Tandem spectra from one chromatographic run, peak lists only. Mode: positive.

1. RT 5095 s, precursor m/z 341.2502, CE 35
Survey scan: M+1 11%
121.026 44
135.113 61
149.088 36
217.103 49
245.216 34
247.167 69
305.209 47
323.193 1000

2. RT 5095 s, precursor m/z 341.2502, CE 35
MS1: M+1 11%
307.300 75
325.204 1000

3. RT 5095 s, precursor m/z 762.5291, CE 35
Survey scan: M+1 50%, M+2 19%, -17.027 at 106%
236.960 151
343.008 235
378.242 596
382.127 140
429.247 322
446.307 306
457.020 652
459.480 279
481.282 248
515.290 163
520.371 309
541.438 219
567.460 211
579.073 492
607.496 212
610.607 152
615.981 143
627.702 267
661.639 248
676.334 224
678.785 140
704.615 303
716.397 140
727.067 556
734.097 249
735.012 261
744.208 1000
745.591 392

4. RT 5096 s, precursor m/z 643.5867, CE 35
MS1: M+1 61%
252.912 311
265.067 141
305.111 137
316.306 312
351.400 157
353.387 314
357.292 118
367.137 178
385.237 142
393.217 134
397.134 149
437.672 165
455.659 118
477.175 138
483.586 137
513.173 663
527.199 259
535.392 180
555.265 453
567.362 144
569.138 254
571.404 128
583.677 140
585.369 136
595.279 126
599.486 196
623.859 160
625.375 1000

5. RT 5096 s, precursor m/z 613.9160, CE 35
221.227 457
295.369 264
307.136 475
311.174 250
325.312 347
357.081 560
365.116 365
369.093 536
399.301 250
424.385 276
437.324 283
442.263 288
465.376 337
467.383 565
479.442 266
481.297 258
483.352 295
499.304 292
519.923 440
551.478 388
553.005 301
555.229 561
564.212 383
577.154 277
591.593 293
595.312 1000
596.084 370
605.289 380

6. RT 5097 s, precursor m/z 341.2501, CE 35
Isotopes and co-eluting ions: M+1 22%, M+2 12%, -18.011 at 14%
120.982 34
135.011 66
217.211 37
247.213 67
305.280 42
323.258 1000

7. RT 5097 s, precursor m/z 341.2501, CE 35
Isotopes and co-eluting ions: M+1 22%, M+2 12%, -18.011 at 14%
307.279 75
325.204 1000

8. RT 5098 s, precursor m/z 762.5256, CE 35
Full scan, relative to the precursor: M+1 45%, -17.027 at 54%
233.239 263
247.922 164
295.091 572
311.002 147
330.280 437
337.222 189
416.191 196
426.710 157
445.377 243
482.281 222
487.576 157
524.403 377
526.236 167
535.698 184
536.533 335
539.641 171
553.869 314
643.292 221
647.500 310
655.973 167
660.238 210
673.984 159
704.069 219
709.306 468
724.601 622
726.224 387
743.993 1000
745.337 373

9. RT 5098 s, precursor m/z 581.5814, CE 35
193.145 143
254.733 145
291.340 99
311.195 171
319.366 272
334.351 97
335.347 171
337.307 117
338.405 106
349.430 156
351.293 264
365.139 117
407.214 274
410.901 108
413.816 103
421.151 202
451.419 157
479.419 280
503.297 135
507.256 147
521.333 385
523.420 263
531.112 146
535.332 145
537.132 114
545.784 302
563.262 1000
564.286 158

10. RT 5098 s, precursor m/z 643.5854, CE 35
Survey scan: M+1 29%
235.260 105
279.198 143
307.232 100
310.991 102
319.273 269
347.358 269
349.279 206
353.435 153
371.073 173
383.334 337
396.978 157
425.313 171
435.373 170
437.310 158
439.354 147
455.152 152
513.237 189
525.191 178
545.536 236
555.397 215
569.178 244
583.422 396
600.465 171
605.284 154
608.380 334
613.140 99
625.259 1000
626.755 122

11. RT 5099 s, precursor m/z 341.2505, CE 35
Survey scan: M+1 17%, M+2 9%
121.033 38
135.102 57
217.117 38
247.273 65
305.306 37
323.249 1000

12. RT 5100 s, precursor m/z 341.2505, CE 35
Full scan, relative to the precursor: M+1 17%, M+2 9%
307.341 85
325.199 1000

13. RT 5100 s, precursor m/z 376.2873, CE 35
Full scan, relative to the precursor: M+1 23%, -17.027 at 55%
109.113 50
123.058 262
139.079 43
144.837 42
157.986 37
168.905 60
174.098 75
196.860 49
214.748 121
241.298 71
253.146 129
267.165 155
277.192 90
291.196 75
293.259 57
299.146 228
301.996 69
305.114 48
309.038 141
311.383 94
314.090 80
317.720 53
340.240 97
341.076 325
344.833 66
358.189 1000
359.232 127
367.685 97

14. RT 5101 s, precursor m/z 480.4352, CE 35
170.089 106
217.071 94
283.306 210
308.325 96
315.677 120
328.366 139
329.085 99
335.333 84
352.187 83
360.333 84
366.338 88
368.080 72
392.821 171
393.450 74
398.450 139
406.426 141
408.133 142
419.365 79
420.260 148
421.374 252
423.209 102
424.312 178
426.073 74
444.464 245
445.321 116
448.877 272
462.234 1000
463.129 453

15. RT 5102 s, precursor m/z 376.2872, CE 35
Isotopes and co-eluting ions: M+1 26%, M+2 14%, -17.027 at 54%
109.973 76
125.141 141
159.064 85
181.042 178
193.182 173
195.029 98
203.236 84
212.814 171
219.184 111
222.889 80
245.943 422
249.270 340
261.060 256
281.299 205
285.260 138
290.184 189
305.248 79
309.162 240
320.337 100
327.296 353
331.175 301
341.024 768
344.046 87
345.162 186
358.177 1000
359.048 482
361.396 149
366.815 423

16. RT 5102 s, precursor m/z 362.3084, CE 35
123.128 50
247.971 51
250.055 39
255.242 221
283.727 83
290.167 53
291.147 72
295.981 39
296.782 49
302.314 64
303.370 39
304.884 57
309.256 32
313.157 140
316.354 41
317.166 72
330.263 32
344.252 1000
345.118 273
346.223 141

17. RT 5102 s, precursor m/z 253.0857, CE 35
108.977 47
122.959 163
128.846 124
141.064 34
145.127 35
147.007 44
150.974 1000
151.937 53
174.959 90
177.223 78
180.986 125
193.209 149
195.090 88
197.087 61
206.050 86
207.149 64
211.243 100
217.244 139
221.175 49
225.027 174
234.280 75
235.150 577
238.119 167
251.189 36

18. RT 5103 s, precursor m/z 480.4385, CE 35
153.010 114
166.151 135
169.164 136
185.134 108
233.292 87
256.108 117
291.195 107
295.309 138
307.058 115
313.388 144
336.378 72
348.297 72
350.365 117
387.241 74
393.155 80
406.928 90
411.031 73
420.376 230
423.353 80
426.957 88
434.408 169
435.283 157
437.474 200
444.273 357
445.291 97
462.451 1000
463.337 458
472.314 136

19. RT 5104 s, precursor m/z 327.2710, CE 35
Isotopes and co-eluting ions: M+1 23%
145.059 58
174.842 76
176.945 40
183.132 79
250.961 176
252.827 436
255.028 130
283.044 37
287.992 32
293.352 42
297.190 56
311.137 1000
312.207 60

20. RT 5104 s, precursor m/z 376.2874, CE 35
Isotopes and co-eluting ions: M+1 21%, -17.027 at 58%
169.158 76
177.187 77
180.029 68
187.005 64
193.070 199
209.051 150
211.097 88
212.794 59
215.137 197
218.091 68
227.204 84
236.191 99
265.059 99
282.329 128
299.013 86
320.018 105
323.184 67
324.809 123
327.029 160
331.113 97
332.277 55
338.244 103
340.076 55
341.126 581
347.064 160
348.238 101
358.182 1000
359.002 589

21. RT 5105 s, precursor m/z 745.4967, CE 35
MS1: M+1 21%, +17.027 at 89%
225.087 463
309.373 208
325.254 202
353.255 210
357.109 358
413.075 377
455.138 248
467.533 286
483.061 188
545.239 359
547.303 269
557.113 196
573.766 354
581.336 965
600.549 661
616.016 365
616.896 180
635.073 354
641.184 350
671.325 223
673.104 208
685.633 353
692.481 190
695.380 298
709.339 817
724.657 638
726.314 783
727.548 1000

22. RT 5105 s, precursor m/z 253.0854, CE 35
85.057 41
97.039 44
102.970 92
108.965 55
122.880 85
125.012 82
128.987 121
150.944 1000
152.052 127
153.088 45
155.142 79
159.002 43
164.979 86
169.009 46
175.062 76
177.066 165
179.128 43
193.156 118
195.108 123
197.066 222
207.229 67
209.162 44
210.127 131
211.121 81
217.100 253
225.098 276
235.196 595
238.177 203

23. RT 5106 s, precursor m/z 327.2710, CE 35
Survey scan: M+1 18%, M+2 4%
111.000 37
137.059 32
144.894 33
156.984 40
181.076 41
183.187 36
197.102 46
228.969 36
251.053 124
253.033 353
255.157 114
283.252 60
297.177 54
309.298 30
311.187 1000

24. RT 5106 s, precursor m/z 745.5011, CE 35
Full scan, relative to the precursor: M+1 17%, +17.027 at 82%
287.003 336
319.281 1000
332.949 430
340.944 337
344.163 787
366.969 307
379.022 447
383.374 657
397.369 399
432.091 567
457.329 289
507.300 656
513.434 979
519.053 380
531.486 366
557.677 344
573.064 392
599.204 307
603.604 270
616.609 344
622.143 659
633.443 510
641.549 343
657.625 531
703.357 751
709.294 428
713.693 712
727.514 892

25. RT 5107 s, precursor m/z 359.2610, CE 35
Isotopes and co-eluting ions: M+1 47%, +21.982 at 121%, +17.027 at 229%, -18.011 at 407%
150.951 58
233.285 32
247.125 51
255.155 42
271.293 45
281.129 43
282.132 37
302.916 39
307.295 30
315.208 31
341.247 1000
342.151 112
349.988 32

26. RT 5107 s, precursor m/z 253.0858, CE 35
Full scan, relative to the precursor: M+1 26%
79.036 57
95.114 35
97.079 35
120.978 124
123.081 88
129.121 209
137.056 37
139.075 40
147.069 84
151.058 1000
152.149 46
155.066 65
160.885 46
165.065 35
167.161 70
175.131 85
185.141 71
192.967 99
195.151 167
197.063 245
199.171 39
207.104 31
211.149 118
217.156 112
225.059 95
235.221 528
237.884 174

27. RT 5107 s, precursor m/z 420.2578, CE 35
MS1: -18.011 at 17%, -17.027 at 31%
152.080 115
203.101 131
204.924 91
209.080 99
235.183 149
239.168 124
252.138 76
268.133 129
271.142 81
275.023 150
285.007 102
302.243 78
344.937 140
348.245 81
352.095 180
357.109 94
362.143 164
371.276 164
375.222 191
377.726 306
378.997 205
383.153 103
384.181 173
385.138 90
388.847 146
401.480 512
402.342 1000
403.260 76

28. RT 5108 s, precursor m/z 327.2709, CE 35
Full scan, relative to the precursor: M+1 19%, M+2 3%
123.110 32
142.960 41
157.111 53
174.935 41
181.142 42
250.989 182
252.867 278
255.163 144
283.208 66
293.225 74
297.181 51
311.148 1000
311.968 65

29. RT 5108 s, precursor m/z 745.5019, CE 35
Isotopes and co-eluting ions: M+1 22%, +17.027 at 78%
240.845 116
311.321 169
366.977 161
393.402 122
428.833 125
443.467 416
457.332 282
475.523 160
485.579 132
503.356 278
508.115 110
531.570 101
559.479 126
573.499 622
615.505 122
617.067 270
631.417 110
633.096 211
635.291 117
637.393 133
654.779 149
662.285 139
679.477 115
685.372 115
694.191 197
709.111 285
713.506 118
727.582 1000

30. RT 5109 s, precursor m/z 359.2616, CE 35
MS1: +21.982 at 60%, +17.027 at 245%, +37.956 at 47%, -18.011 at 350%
150.972 34
251.299 138
258.179 38
265.313 94
299.136 31
313.377 45
341.305 1000
351.051 92

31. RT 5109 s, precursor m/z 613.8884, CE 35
221.199 170
276.945 226
283.153 239
284.207 197
309.005 179
320.746 221
322.972 165
335.389 141
351.410 147
371.375 192
379.268 208
381.070 228
383.362 287
393.474 175
395.304 234
409.160 206
437.030 205
441.452 233
457.561 179
481.375 370
483.210 258
539.274 251
551.178 258
553.439 342
554.541 377
577.509 299
595.374 1000
596.342 533

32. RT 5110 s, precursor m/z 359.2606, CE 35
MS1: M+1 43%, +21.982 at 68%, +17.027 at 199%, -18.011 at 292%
227.017 32
232.948 33
251.305 92
255.239 38
258.964 37
271.193 39
285.134 30
299.206 38
310.031 31
313.378 41
323.340 116
328.174 31
341.297 1000

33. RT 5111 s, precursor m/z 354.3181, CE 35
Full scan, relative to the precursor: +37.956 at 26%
129.101 43
295.130 59
313.247 1000
330.991 332
336.274 685

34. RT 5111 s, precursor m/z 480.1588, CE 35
178.852 125
180.208 96
208.114 114
249.121 117
251.201 147
254.207 171
270.239 81
292.076 107
297.348 211
307.185 193
321.335 122
349.384 105
378.026 176
379.172 133
391.735 132
393.252 170
406.230 126
407.969 139
417.146 190
419.225 163
420.189 84
422.518 136
423.272 102
435.668 79
461.362 380
462.477 1000
463.520 240
469.089 79

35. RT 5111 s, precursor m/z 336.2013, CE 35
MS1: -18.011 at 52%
96.926 149
101.007 179
115.053 80
123.043 447
169.022 363
178.899 119
195.145 104
204.827 114
208.940 116
214.261 126
222.244 160
222.910 124
225.164 169
233.249 87
248.192 119
251.230 247
253.195 105
258.305 117
260.174 137
261.032 156
276.219 188
277.170 160
278.006 152
282.334 90
291.017 252
308.293 158
318.239 1000
319.043 554

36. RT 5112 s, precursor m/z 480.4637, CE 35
151.069 151
153.012 239
177.156 180
214.117 103
250.944 130
267.218 226
292.267 159
323.250 198
337.327 163
351.102 182
365.110 149
393.331 126
396.661 142
399.072 113
406.719 117
417.142 237
420.216 387
421.370 109
422.024 451
423.289 208
432.466 182
434.198 425
435.909 118
444.786 405
462.244 729
463.248 1000
464.357 126
471.288 193

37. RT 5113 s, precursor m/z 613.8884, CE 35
194.847 97
237.030 133
239.048 111
258.918 106
277.285 108
311.038 396
324.240 108
347.228 173
353.036 100
373.238 107
374.328 227
396.414 101
397.068 259
409.215 209
416.413 176
438.210 105
461.238 148
497.267 99
525.078 237
527.880 99
539.159 155
553.522 114
567.189 107
569.215 107
581.827 166
586.116 178
595.551 1000
596.448 281

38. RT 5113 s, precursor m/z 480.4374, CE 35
179.160 343
225.144 268
226.153 541
252.964 288
281.076 243
324.171 712
325.104 269
337.084 296
352.180 561
353.136 284
366.692 360
378.851 264
385.447 352
389.844 397
391.240 417
392.456 247
401.271 430
402.311 233
405.672 275
406.465 553
414.779 327
434.330 361
435.409 364
436.384 244
438.354 381
444.151 672
462.006 1000
463.414 729

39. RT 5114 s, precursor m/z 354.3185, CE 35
129.103 33
295.061 79
313.249 1000
330.947 415
336.352 777

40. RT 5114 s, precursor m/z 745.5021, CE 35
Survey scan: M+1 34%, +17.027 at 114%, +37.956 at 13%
302.955 583
307.246 433
399.258 509
404.304 263
416.340 217
441.255 293
487.024 630
497.156 250
505.229 668
523.018 235
539.810 203
552.489 333
583.398 194
596.561 229
623.237 280
634.265 333
641.172 338
642.224 329
644.448 288
679.047 640
697.186 248
698.334 587
702.731 235
709.877 253
711.172 182
727.811 1000
728.616 931
729.414 469

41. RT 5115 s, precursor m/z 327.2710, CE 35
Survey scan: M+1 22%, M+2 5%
96.943 32
128.876 30
130.028 35
214.087 59
228.158 40
282.147 45
292.233 38
310.190 1000
311.120 79

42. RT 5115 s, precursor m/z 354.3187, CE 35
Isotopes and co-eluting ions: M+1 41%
129.164 46
295.193 96
313.236 1000
331.038 381
336.292 715
337.205 47

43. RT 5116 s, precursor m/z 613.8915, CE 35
238.992 160
266.913 260
277.027 283
353.186 195
365.413 199
367.064 179
369.271 175
377.380 185
383.301 171
385.415 224
395.263 278
407.371 248
412.381 548
425.323 170
426.776 413
437.428 208
440.729 468
469.302 170
481.187 178
496.742 217
525.178 330
539.465 403
553.300 1000
554.534 311
555.671 266
577.355 302
595.313 574
596.342 834

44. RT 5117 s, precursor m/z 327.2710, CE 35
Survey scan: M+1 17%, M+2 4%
170.104 33
214.227 58
228.215 50
250.165 86
282.139 54
292.073 48
310.143 1000
311.094 73

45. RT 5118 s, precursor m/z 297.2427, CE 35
108.843 37
122.937 31
136.949 34
139.024 41
197.075 50
209.173 33
223.074 33
237.250 87
239.162 97
243.237 30
251.071 95
269.227 43
279.193 1000
280.224 47
281.212 99

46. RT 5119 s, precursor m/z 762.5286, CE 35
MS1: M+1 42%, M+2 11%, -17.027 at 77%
299.099 408
334.403 222
354.910 157
428.452 275
488.485 312
524.774 227
559.728 247
565.442 218
573.717 386
574.354 281
587.149 175
605.239 177
619.760 542
644.370 200
663.520 317
674.429 272
682.074 167
687.173 248
697.145 159
704.358 290
718.247 340
720.818 254
727.268 1000
733.172 248
743.773 231
744.460 782
745.315 727
758.476 285

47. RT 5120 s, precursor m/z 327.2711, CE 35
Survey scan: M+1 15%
128.968 38
214.146 42
228.043 57
250.203 81
292.131 56
310.219 1000
311.237 63

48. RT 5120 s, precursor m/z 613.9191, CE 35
292.976 215
320.256 247
324.093 344
335.132 274
351.401 186
353.316 434
363.153 181
368.201 266
393.295 207
411.134 335
413.398 211
421.311 166
426.412 162
432.455 205
441.340 288
455.356 167
479.240 205
494.518 174
504.938 180
524.275 209
537.290 169
539.389 266
553.362 655
554.897 282
567.244 313
581.328 402
595.379 1000
596.341 760

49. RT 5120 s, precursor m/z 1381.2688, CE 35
587.300 979
1216.174 537
1222.492 1000
1270.456 554

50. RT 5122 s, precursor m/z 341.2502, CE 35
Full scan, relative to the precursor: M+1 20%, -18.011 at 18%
135.083 58
305.161 50
323.280 1000

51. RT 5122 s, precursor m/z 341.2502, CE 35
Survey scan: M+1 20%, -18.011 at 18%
109.075 34
123.032 42
247.299 35
301.103 35
307.345 55
324.707 147
325.349 1000

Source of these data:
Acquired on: LTQ-FT (Thermo Fisher Scientific)
Run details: a blank or control run
Study: LC-MS analysis of parsley
Accession: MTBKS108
